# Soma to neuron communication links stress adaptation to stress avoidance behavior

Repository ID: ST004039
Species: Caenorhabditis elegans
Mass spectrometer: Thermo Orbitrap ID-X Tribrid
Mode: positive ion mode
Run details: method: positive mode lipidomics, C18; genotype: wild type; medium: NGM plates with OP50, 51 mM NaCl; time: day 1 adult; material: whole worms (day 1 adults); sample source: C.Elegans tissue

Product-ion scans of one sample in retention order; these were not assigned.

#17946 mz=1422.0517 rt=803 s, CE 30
998.2746 : 23.4, 679.3306 : 26.4, 590.5269 : 56.4, 589.5181 : 100.0, 552.5094 : 59.8, 551.5043 : 66.5

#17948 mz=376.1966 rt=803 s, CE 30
297.9035 : 45.2, 269.4102 : 43.2, 106.4841 : 41.6, 94.8590 : 39.6, 88.1121 : 100.0, 51.2274 : 43.6

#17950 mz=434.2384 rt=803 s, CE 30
341.5509 : 86.2, 168.6894 : 79.2, 153.0732 : 100.0, 121.1153 : 93.4, 77.4463 : 90.8, 72.0484 : 88.8

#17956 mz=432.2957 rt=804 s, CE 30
328.1269 : 47.1, 149.9452 : 48.7, 99.0437 : 61.8, 88.1121 : 100.0, 75.8905 : 50.2

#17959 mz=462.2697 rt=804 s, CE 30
436.6594 : 84.2, 420.3880 : 100.0, 104.0076 : 77.3, 102.1279 : 94.5, 94.0019 : 87.0

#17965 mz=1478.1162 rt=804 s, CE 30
786.6040 : 8.7, 184.0731 : 100.0, 169.3089 : 4.9, 150.4491 : 4.2

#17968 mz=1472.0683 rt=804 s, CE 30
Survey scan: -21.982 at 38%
1011.0511 : 34.3, 968.4427 : 38.8, 602.5188 : 50.0, 601.5190 : 73.5, 590.5228 : 100.0, 589.5208 : 97.0,
341.3036 : 40.1, 184.0740 : 43.0

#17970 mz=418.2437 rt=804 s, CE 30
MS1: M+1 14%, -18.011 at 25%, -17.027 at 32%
135.8727 : 69.5, 110.8651 : 70.7, 88.1120 : 100.0, 68.4632 : 64.9, 50.8069 : 72.3

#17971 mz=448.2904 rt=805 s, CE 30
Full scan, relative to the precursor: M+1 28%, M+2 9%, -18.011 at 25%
247.9155 : 36.1, 214.5076 : 38.3, 121.7889 : 29.0, 92.2208 : 31.6, 88.1121 : 100.0, 71.3191 : 26.7,
64.6252 : 27.8, 64.0474 : 30.1, 52.1935 : 30.1

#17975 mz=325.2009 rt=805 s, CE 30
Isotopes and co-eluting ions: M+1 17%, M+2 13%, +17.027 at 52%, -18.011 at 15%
261.0600 : 92.2, 245.6484 : 100.0, 123.0799 : 92.2, 85.8627 : 98.6

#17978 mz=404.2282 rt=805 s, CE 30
250.9475 : 43.4, 153.1154 : 43.9, 133.8148 : 47.2, 100.5986 : 45.9, 88.1121 : 100.0, 54.7653 : 47.1,
52.4817 : 49.8

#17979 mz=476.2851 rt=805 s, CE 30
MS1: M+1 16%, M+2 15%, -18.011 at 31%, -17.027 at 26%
343.3299 : 100.0, 315.8077 : 87.0, 169.0874 : 98.4, 88.1113 : 95.1

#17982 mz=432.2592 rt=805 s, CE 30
376.5893 : 65.1, 292.8331 : 62.8, 109.3794 : 61.0, 88.1120 : 100.0

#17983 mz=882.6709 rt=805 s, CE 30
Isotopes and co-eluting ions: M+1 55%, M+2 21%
785.2913 : 11.1, 548.4189 : 8.9, 521.7985 : 8.5, 184.0730 : 100.0, 178.1010 : 8.7

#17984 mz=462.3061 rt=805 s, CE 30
203.9730 : 73.3, 107.4242 : 69.9, 94.0298 : 75.4, 88.1117 : 100.0, 69.6061 : 69.7, 67.1625 : 74.0

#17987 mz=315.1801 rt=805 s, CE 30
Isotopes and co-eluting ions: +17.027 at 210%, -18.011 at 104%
156.4263 : 93.2, 115.7265 : 100.0, 71.1772 : 94.2, 67.7500 : 92.9, 59.8496 : 81.2, 51.5956 : 92.7

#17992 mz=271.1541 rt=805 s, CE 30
201.9489 : 95.0, 61.5856 : 100.0

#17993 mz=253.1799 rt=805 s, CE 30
153.0024 : 95.1, 145.8649 : 97.7, 143.8226 : 93.3, 142.8383 : 100.0, 52.0070 : 92.5

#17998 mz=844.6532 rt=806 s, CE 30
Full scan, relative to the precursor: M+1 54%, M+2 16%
786.5981 : 8.0, 184.0731 : 100.0

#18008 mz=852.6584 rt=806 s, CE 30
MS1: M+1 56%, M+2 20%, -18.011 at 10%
289.8935 : 4.2, 184.0730 : 100.0, 157.4285 : 3.5, 136.5739 : 3.5

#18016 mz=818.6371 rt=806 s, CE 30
759.5252 : 100.0, 758.5130 : 27.1, 635.5312 : 51.9, 634.5295 : 23.7, 355.6923 : 13.2, 211.7974 : 15.0,
184.0733 : 95.9, 146.9821 : 48.8, 86.0961 : 20.3

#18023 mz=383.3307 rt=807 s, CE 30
383.3319 : 100.0, 370.9778 : 20.2, 159.7249 : 19.5, 123.0810 : 23.3, 77.5915 : 19.2, 62.7237 : 20.4,
61.7984 : 22.9

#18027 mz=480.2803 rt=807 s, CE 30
339.2891 : 100.0, 68.1657 : 48.4

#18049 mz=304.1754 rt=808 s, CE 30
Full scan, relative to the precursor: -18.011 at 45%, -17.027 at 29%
271.6564 : 76.4, 258.6118 : 81.8, 185.1149 : 76.8, 117.4165 : 86.5, 109.9418 : 79.7, 98.7772 : 100.0,
73.4034 : 78.4

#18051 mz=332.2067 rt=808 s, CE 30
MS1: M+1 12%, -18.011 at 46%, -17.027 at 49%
276.8704 : 62.6, 169.0874 : 100.0, 140.0792 : 47.2, 122.0176 : 54.8, 120.9077 : 55.4

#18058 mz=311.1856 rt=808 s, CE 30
68.1409 : 92.5, 60.8914 : 100.0, 50.0494 : 95.9

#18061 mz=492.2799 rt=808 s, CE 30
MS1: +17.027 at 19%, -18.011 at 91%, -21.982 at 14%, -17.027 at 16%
475.9814 : 91.8, 415.1949 : 96.2, 182.8437 : 100.0, 102.1280 : 84.9, 82.0926 : 98.2

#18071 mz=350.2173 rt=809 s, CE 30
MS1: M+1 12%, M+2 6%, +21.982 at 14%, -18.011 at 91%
203.2711 : 100.0, 58.6572 : 98.8, 52.6914 : 89.4

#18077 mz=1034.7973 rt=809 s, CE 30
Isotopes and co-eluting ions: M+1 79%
1034.7975 : 100.0, 957.4033 : 6.0, 934.7147 : 7.0, 733.6114 : 16.4, 651.5267 : 17.4, 536.9893 : 5.4,
467.3462 : 8.2, 385.2690 : 12.1, 368.3523 : 68.5, 311.2949 : 6.8, 302.1972 : 7.3, 202.1076 : 13.3,
184.1692 : 47.0, 123.1163 : 9.6, 114.9780 : 7.2

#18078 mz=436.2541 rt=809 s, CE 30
345.8217 : 15.2, 167.0337 : 26.1, 149.0228 : 100.0, 96.0690 : 14.1

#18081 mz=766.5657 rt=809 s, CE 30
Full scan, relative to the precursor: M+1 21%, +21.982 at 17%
625.5281 : 100.0, 610.3452 : 30.0, 506.6945 : 29.7, 500.6039 : 28.0, 341.3047 : 28.9, 232.1081 : 31.7,
97.1010 : 67.2, 95.0857 : 41.0, 83.0856 : 65.7

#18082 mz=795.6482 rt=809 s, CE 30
185.0765 : 13.1, 184.0732 : 100.0, 86.0963 : 2.8

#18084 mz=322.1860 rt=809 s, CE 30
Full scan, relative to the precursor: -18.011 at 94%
87.8899 : 88.1, 73.4827 : 93.7, 62.3237 : 79.5, 59.1238 : 85.6, 55.5824 : 100.0

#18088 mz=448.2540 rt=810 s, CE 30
396.2799 : 31.1, 241.0260 : 29.8, 201.8104 : 28.9, 88.1120 : 100.0

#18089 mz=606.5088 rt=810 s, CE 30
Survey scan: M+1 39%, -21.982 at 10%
285.2423 : 100.0, 184.0731 : 92.8, 103.2053 : 94.4, 88.1114 : 95.8, 74.3601 : 93.5, 72.1994 : 86.4,
70.1897 : 79.6

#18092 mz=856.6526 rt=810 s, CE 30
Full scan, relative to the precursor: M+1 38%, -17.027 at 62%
798.5959 : 13.5, 207.9997 : 9.3, 184.0732 : 100.0, 103.4775 : 11.0, 99.7265 : 9.5

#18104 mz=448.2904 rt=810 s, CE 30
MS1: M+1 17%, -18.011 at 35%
375.3976 : 25.9, 215.0499 : 35.6, 169.0868 : 36.5, 88.1120 : 100.0

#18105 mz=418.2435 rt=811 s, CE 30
353.8875 : 73.7, 250.3315 : 97.4, 205.6981 : 76.5, 111.3530 : 65.9, 102.1286 : 66.2, 93.2215 : 79.5,
90.7134 : 72.5, 88.1123 : 100.0, 51.3409 : 59.4

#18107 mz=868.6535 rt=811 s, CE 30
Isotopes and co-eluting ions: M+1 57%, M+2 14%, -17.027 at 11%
810.6085 : 5.2, 184.0732 : 100.0, 141.1062 : 3.6, 100.9045 : 4.2

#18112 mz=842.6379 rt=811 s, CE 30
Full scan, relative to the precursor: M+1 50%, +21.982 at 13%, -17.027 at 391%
616.5397 : 11.7, 615.5344 : 100.0, 595.2650 : 4.8, 184.0735 : 6.0, 170.0574 : 26.4

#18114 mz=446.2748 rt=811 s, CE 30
168.8738 : 28.2, 103.9578 : 32.3, 102.1278 : 30.4, 88.1119 : 100.0

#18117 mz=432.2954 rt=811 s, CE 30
350.6969 : 44.8, 337.9833 : 51.4, 222.1865 : 46.2, 194.9747 : 50.0, 88.1121 : 100.0

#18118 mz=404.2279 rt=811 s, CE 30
383.4113 : 34.3, 94.7383 : 34.1, 88.1122 : 100.0

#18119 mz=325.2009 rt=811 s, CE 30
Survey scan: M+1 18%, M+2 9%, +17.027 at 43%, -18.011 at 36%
78.8052 : 81.5, 72.0500 : 100.0

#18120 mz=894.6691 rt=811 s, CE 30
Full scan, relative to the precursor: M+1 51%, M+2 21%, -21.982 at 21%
856.8530 : 16.3, 270.9794 : 13.3, 184.0729 : 100.0, 98.0270 : 13.4

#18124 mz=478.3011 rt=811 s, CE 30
341.4836 : 23.7, 88.1121 : 100.0, 53.3018 : 22.7, 51.2832 : 21.9

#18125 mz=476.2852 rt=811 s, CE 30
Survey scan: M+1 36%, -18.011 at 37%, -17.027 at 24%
172.0429 : 70.6, 157.8608 : 75.2, 121.1219 : 74.2, 88.1117 : 100.0, 69.9013 : 59.9

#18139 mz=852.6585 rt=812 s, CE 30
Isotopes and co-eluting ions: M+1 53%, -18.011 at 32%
794.6075 : 6.7, 431.4001 : 6.1, 275.8529 : 5.5, 249.1298 : 5.3, 249.0984 : 6.0, 185.0774 : 13.1,
184.0732 : 100.0, 174.2244 : 4.9, 111.0791 : 6.2

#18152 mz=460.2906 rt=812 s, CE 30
383.3198 : 77.1, 215.1532 : 48.8, 191.1119 : 48.7, 159.0663 : 100.0, 119.0855 : 76.2, 88.1117 : 81.1

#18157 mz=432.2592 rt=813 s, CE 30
223.8856 : 45.8, 104.8803 : 45.8, 88.1120 : 100.0, 71.9109 : 51.0, 68.0805 : 49.8

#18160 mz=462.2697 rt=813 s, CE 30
194.9975 : 68.6, 102.1271 : 100.0, 94.0203 : 63.4, 71.2072 : 62.5

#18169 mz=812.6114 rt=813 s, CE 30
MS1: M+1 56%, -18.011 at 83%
185.0765 : 12.7, 184.0732 : 100.0, 124.9994 : 2.1, 86.0962 : 3.8

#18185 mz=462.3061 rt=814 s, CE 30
458.6342 : 83.7, 402.1200 : 71.8, 213.5295 : 85.2, 88.1117 : 100.0, 62.6744 : 72.9, 52.8076 : 75.8

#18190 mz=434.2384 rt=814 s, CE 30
214.4364 : 100.0, 123.4954 : 93.4, 119.2760 : 83.4, 109.1792 : 87.9, 81.4557 : 94.2, 66.4070 : 91.5,
64.9578 : 95.7

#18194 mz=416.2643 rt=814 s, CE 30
357.3304 : 92.4, 208.7806 : 94.4, 204.2615 : 100.0, 126.4634 : 92.1, 85.8486 : 82.0, 62.2081 : 78.3,
52.2692 : 79.9

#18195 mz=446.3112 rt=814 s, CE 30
377.5732 : 42.2, 309.5943 : 51.7, 201.7210 : 45.4, 185.2693 : 45.8, 126.6375 : 49.2, 88.1118 : 100.0

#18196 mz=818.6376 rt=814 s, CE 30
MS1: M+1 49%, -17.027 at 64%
759.5146 : 7.3, 677.1290 : 5.6, 635.5346 : 6.3, 220.2391 : 4.3, 184.0731 : 100.0

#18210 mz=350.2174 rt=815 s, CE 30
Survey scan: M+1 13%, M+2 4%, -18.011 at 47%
95.4852 : 89.0, 59.2686 : 96.2, 55.4801 : 100.0

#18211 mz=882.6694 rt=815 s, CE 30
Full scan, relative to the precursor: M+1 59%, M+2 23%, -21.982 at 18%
824.6243 : 3.3, 760.0140 : 3.3, 754.9761 : 3.5, 491.3954 : 3.6, 184.0731 : 100.0, 184.0524 : 4.7

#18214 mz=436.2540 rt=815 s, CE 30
214.3836 : 12.9, 183.6544 : 14.0, 149.0228 : 100.0, 119.3980 : 11.7, 93.9241 : 13.5, 54.1828 : 14.4

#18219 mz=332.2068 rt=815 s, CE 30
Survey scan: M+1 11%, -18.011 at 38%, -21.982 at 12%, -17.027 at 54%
250.9182 : 93.8, 241.7997 : 70.0, 121.7352 : 76.5, 115.7896 : 81.3, 98.4466 : 71.8, 94.6375 : 66.1,
88.1121 : 100.0, 79.2759 : 78.0

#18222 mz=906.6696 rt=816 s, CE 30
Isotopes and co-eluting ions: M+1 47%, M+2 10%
848.6141 : 5.5, 240.5993 : 4.8, 200.4100 : 4.9, 184.0731 : 100.0, 124.3159 : 4.7

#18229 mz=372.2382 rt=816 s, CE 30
220.9749 : 67.7, 88.1122 : 100.0, 59.9966 : 58.8, 53.9115 : 62.5

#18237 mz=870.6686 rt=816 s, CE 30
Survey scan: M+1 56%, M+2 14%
812.6098 : 5.4, 811.5244 : 10.4, 688.5392 : 7.7, 687.5308 : 39.6, 184.0731 : 100.0, 146.9815 : 19.0,
102.1280 : 2.2

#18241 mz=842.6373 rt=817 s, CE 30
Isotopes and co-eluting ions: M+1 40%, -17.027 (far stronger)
810.4307 : 15.4, 615.5347 : 100.0, 200.1687 : 13.9, 184.0730 : 46.5, 170.0584 : 19.6, 93.9186 : 12.4

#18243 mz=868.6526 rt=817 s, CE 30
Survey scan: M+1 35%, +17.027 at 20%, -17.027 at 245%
383.7120 : 14.1, 360.2142 : 12.5, 275.9004 : 14.3, 184.0728 : 100.0

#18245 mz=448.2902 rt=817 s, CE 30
230.6805 : 69.6, 227.2195 : 62.7, 193.6630 : 73.1, 139.7907 : 66.3, 117.1846 : 69.6, 108.1582 : 62.4,
88.1120 : 100.0, 68.5002 : 64.5, 51.9033 : 65.1

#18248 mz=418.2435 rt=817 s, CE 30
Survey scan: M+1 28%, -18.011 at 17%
157.9990 : 83.7, 126.8535 : 88.7, 90.7949 : 100.0, 74.3304 : 87.1, 58.4148 : 81.0

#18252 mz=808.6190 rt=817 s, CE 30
750.5160 : 2.8, 749.5073 : 17.9, 626.5215 : 4.6, 625.5157 : 35.1, 603.5345 : 16.8, 184.0731 : 100.0,
146.9816 : 54.2, 97.1011 : 2.0, 95.0857 : 2.1, 86.0963 : 15.2

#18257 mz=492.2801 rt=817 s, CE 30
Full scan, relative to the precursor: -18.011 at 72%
324.8322 : 53.1, 235.1474 : 47.2, 162.9107 : 52.2, 116.8742 : 58.1, 102.1278 : 100.0, 85.0975 : 47.6

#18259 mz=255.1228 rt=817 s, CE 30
226.8793 : 86.2, 143.4649 : 90.7, 101.4644 : 82.2, 100.3790 : 86.2, 95.0854 : 87.8, 55.5747 : 100.0,
54.5026 : 81.2

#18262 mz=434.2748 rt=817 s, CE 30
395.5499 : 83.8, 282.5150 : 79.2, 181.3840 : 100.0, 128.7532 : 92.4, 88.1122 : 85.0, 67.4825 : 76.1,
66.1204 : 87.5, 50.5358 : 82.0

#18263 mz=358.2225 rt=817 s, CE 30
351.4946 : 96.9, 129.5550 : 100.0, 67.6282 : 95.5, 65.0602 : 90.8

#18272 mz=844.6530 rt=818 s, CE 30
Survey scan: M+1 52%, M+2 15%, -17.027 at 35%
786.5975 : 7.4, 184.0730 : 100.0
